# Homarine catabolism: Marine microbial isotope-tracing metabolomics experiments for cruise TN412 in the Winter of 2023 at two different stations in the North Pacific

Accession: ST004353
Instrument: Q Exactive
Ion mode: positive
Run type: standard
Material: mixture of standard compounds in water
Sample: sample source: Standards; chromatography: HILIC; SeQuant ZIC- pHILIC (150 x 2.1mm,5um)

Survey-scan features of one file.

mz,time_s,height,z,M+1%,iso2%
138.055,707,8.6e4,-,-,-
142.061,707,8.3e4,-,-,-
166.098,707,8.2e4,-,-,-
202.109,707,7.6e4,-,-,-
176.093,707,7.3e4,-,-,-
108.056,707,7.0e4,-,-,-
131.082,707,6.9e4,-,-,-
111.092,707,6.8e4,-,-,-
153.077,707,6.6e4,-,-,-
164.093,707,6.5e4,-,-,-
175.098,707,6.5e4,-,-,-
219.048,707,6.0e4,-,-,-
152.057,707,5.1e4,-,-,-
69.045,707,4.7e4,-,-,-
268.104,707,4.6e4,-,-,-
71.061,707,4.2e4,-,-,-
282.044,707,3.9e4,-,-,-
200.042,707,3.5e4,-,-,-
169.122,707,2.5e4,-,-,-
67.042,708,2.4e4,-,-,-
95.050,709,1.0e5,-,-,-
183.062,709,8.5e4,-,-,-
437.997,709,2.7e4,-,-,-
260.062,711,7.2e4,-,-,-
370.046,711,5.3e4,-,-,-
118.035,713,7.6e4,-,-,-
98.097,713,6.2e4,-,-,-
238.988,713,5.5e4,-,-,-
354.099,713,3.3e4,-,-,-
236.954,713,2.8e4,-,-,-
199.181,713,2.6e4,-,-,-
328.978,713,2.5e4,-,-,-
382.131,713,2.4e4,-,-,-
353.937,714,2.8e4,-,-,-
108.056,715,2.2e5,-,-,-
103.087,715,2.2e5,-,-,-
109.076,715,2.1e5,-,-,-
87.056,715,2.0e5,-,-,-
176.093,715,2.0e5,-,-,-
129.066,715,1.7e5,-,-,-
195.088,715,1.7e5,-,-,-
141.114,715,1.6e5,-,-,-
96.056,715,1.5e5,-,-,-
195.124,715,1.4e5,-,-,-
236.114,715,1.2e5,-,-,-
103.051,715,1.2e5,-,-,-
111.067,715,1.1e5,-,-,-
233.114,715,1.1e5,-,-,-
114.055,715,1.1e5,-,-,-
60.057,715,1.0e5,-,-,-
119.090,715,1.0e5,-,-,-
157.097,715,9.1e4,-,-,-
90.056,715,8.7e4,-,-,-
72.045,715,8.5e4,-,-,-
130.061,715,8.5e4,-,-,-
84.045,715,8.2e4,-,-,-
89.035,715,8.1e4,-,-,-
88.051,715,8.0e4,-,-,-
128.954,715,7.8e4,-,-,-
129.077,715,6.6e4,-,-,-
120.973,715,6.5e4,-,-,-
212.139,715,5.9e4,-,-,-
137.984,715,5.6e4,-,-,-
139.050,715,5.2e4,-,-,-
141.102,715,5.0e4,-,-,-
161.092,715,4.1e4,-,-,-
154.948,716,5.3e4,-,-,-
95.050,717,1.1e5,-,-,-
113.110,717,1.0e5,-,-,-
112.062,717,6.7e4,-,-,-
271.008,717,3.3e4,-,-,-
163.076,717,3.2e4,-,-,-
383.218,717,3.1e4,-,-,-
223.987,718,4.3e4,-,-,-
218.003,718,3.0e4,-,-,-
253.952,718,2.8e4,-,-,-
295.060,719,6.1e4,-,-,-
200.042,719,3.0e4,-,-,-
226.180,719,2.7e4,-,-,-
114.559,719,2.6e4,-,-,-
233.981,720,3.9e4,-,-,-
196.961,720,2.9e4,-,-,-
496.918,720,2.7e4,-,-,-
229.950,720,2.6e4,-,-,-
253.965,721,3.5e4,-,-,-
111.805,721,2.8e4,-,-,-
212.938,722,3.9e4,-,-,-
73.066,722,2.7e4,-,-,-
501.914,723,2.8e4,-,-,-
140.004,724,2.3e5,-,-,-
368.098,724,6.5e4,-,-,-
340.084,724,2.4e4,-,-,-
179.997,725,4.6e4,-,-,-
141.005,726,5.9e4,-,-,-
216.096,726,5.5e4,-,-,-
60.058,726,4.2e4,-,-,-
396.970,726,3.7e4,-,-,-
128.082,726,3.0e4,-,-,-
245.096,727,2.8e4,-,-,-
192.954,727,2.6e4,-,-,-
686.086,729,1.0e5,1,51,-
102.034,729,8.2e4,-,-,-
363.537,729,5.5e4,2,57,-
564.038,729,3.7e4,-,-,-
95.019,729,3.6e4,-,-,-
239.964,729,3.1e4,-,-,-
213.094,729,3.0e4,-,-,-
364.060,729,2.9e4,-,-,-
130.086,729,2.7e4,-,-,-
165.114,729,2.6e4,-,-,-
236.113,729,2.5e4,-,-,-
183.161,729,2.5e4,-,-,-
343.547,730,4.0e4,2,46,-
546.028,730,2.6e4,-,-,-
143.055,730,2.5e4,-,-,-
91.055,731,1.1e5,-,-,-
234.077,731,6.7e4,-,-,-
259.009,731,6.2e4,-,-,-
386.033,731,5.6e4,2,42,-
300.035,731,3.7e4,-,-,-
392.288,731,3.3e4,-,-,-
170.027,731,2.6e4,-,-,-
166.050,731,2.5e4,-,-,-
69.034,732,1.6e5,-,-,-
136.062,732,1.0e5,-,-,-
542.069,732,7.2e4,-,-,-
215.089,732,4.1e4,-,-,-
217.995,732,2.8e4,-,-,-
84.064,732,2.6e4,-,-,-
274.986,732,2.5e4,-,-,-
385.532,733,6.1e4,-,-,-
165.051,733,5.6e4,-,-,-
432.044,733,2.9e4,-,-,-
72.045,734,1.5e5,-,-,-
94.546,734,1.0e5,-,-,-
70.029,734,2.7e4,-,-,-
340.036,734,1.7e5,-,-,-
171.062,734,5.3e4,-,-,-
235.006,734,4.7e4,-,-,-
252.068,734,3.7e4,-,-,-
107.086,734,2.5e4,-,-,-
219.029,735,1.9e5,1,13,-
138.022,735,6.9e4,-,-,-
211.057,735,5.3e4,-,-,-
398.041,735,4.2e4,-,-,-
304.248,735,3.6e4,-,-,-
173.059,735,3.4e4,-,-,-
276.033,735,2.8e4,-,-,-
101.035,735,2.7e4,-,-,-
260.055,736,7.3e4,-,-,-
198.088,736,4.7e4,-,-,-
70.038,736,3.3e4,-,-,-
123.955,736,3.3e4,-,-,-
125.108,736,2.8e4,-,-,-
343.296,736,2.5e4,-,-,-
172.097,736,2.4e4,-,-,-
95.050,737,1.1e5,-,-,-
156.077,737,1.1e5,-,-,-
113.110,737,9.6e4,-,-,-
94.547,737,8.6e4,-,-,-
411.067,737,8.3e4,-,-,-
105.068,737,7.4e4,-,-,-
178.015,737,7.2e4,-,-,-
82.066,737,5.8e4,-,-,-
270.148,737,5.5e4,-,-,-
457.114,737,5.2e4,-,-,-
60.058,737,3.8e4,-,-,-
226.053,737,3.7e4,-,-,-
271.104,737,2.9e4,-,-,-
167.107,737,2.6e4,-,-,-
319.115,737,2.5e4,-,-,-
228.111,738,5.6e4,-,-,-
128.071,738,4.8e4,-,-,-
412.105,738,4.0e4,-,-,-
350.075,738,3.5e4,-,-,-
210.087,739,1.4e5,-,-,-
167.067,739,8.7e4,-,-,-
249.096,739,3.9e4,-,-,-
370.053,739,2.9e4,-,-,-
80.050,740,1.6e5,-,-,-
68.050,740,1.2e5,-,-,-
141.005,740,5.6e4,-,-,-
223.104,740,4.0e4,-,-,-
109.102,740,4.0e4,-,-,-
114.061,740,3.0e4,-,-,-
93.045,740,2.4e4,-,-,-
248.170,741,2.8e4,-,-,-
290.110,742,1.0e5,-,-,-
127.087,742,3.2e4,-,-,-
102.092,744,1.6e5,-,-,-
60.058,744,5.6e4,-,-,-
265.177,744,2.8e4,-,-,-
290.269,744,2.6e4,-,-,-
144.066,745,8.7e4,-,-,-
253.067,745,8.1e4,-,-,-
131.047,745,2.4e4,-,-,-
212.053,745,2.1e5,-,-,-
97.077,745,2.0e5,-,-,-
137.082,745,1.4e5,-,-,-
140.082,745,1.3e5,-,-,-
